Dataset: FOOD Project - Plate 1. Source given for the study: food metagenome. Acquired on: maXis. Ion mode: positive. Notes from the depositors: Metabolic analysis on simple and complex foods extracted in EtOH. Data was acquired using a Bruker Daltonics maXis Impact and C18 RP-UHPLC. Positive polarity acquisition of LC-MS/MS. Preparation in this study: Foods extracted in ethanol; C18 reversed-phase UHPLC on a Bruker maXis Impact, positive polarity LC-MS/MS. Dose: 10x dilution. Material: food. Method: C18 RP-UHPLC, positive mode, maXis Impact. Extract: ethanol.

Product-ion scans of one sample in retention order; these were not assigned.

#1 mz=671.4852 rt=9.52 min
strong (>30%): 671.486 669.466
medium (5-30%): 391.242 335.220

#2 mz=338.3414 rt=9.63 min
strong (>30%): 338.344 88.076
medium (5-30%): 100.077

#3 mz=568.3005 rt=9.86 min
strong (>30%): 566.562 184.171
medium (5-30%): 337.276 279.000 381.030 236.992 360.157 359.158 313.277 97.027

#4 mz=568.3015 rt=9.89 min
strong (>30%): 566.564 184.169
medium (5-30%): 279.001 313.269 381.032 97.026 188.970 337.274 309.014 236.992

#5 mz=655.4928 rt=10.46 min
strong (>30%): 655.493
weak (<5%): 375.249 319.227 339.284 653.482 320.226 376.246

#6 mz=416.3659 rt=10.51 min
strong (>30%): 151.075 416.365
medium (5-30%): 191.107 150.067 152.080
weak (<5%): 164.083 177.092 122.071

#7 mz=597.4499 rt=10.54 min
strong (>30%): 597.450
weak (<5%): 595.388

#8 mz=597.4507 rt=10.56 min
strong (>30%): 597.449
medium (5-30%): 597.385
weak (<5%): 597.328

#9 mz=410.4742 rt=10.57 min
strong (>30%): 410.471

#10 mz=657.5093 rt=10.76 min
strong (>30%): 657.507
weak (<5%): 655.490

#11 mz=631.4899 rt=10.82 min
strong (>30%): 631.491
weak (<5%): 628.753

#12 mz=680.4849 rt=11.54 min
strong (>30%): 551.329 607.390 495.266 663.454 608.398 552.335 664.459
medium (5-30%): 496.268 439.199 553.341

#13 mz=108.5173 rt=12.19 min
strong (>30%): 98.959 106.016 57.936 97.010 102.956

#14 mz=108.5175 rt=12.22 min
strong (>30%): 99.948 97.009 90.947 57.935 101.948 96.008 106.016
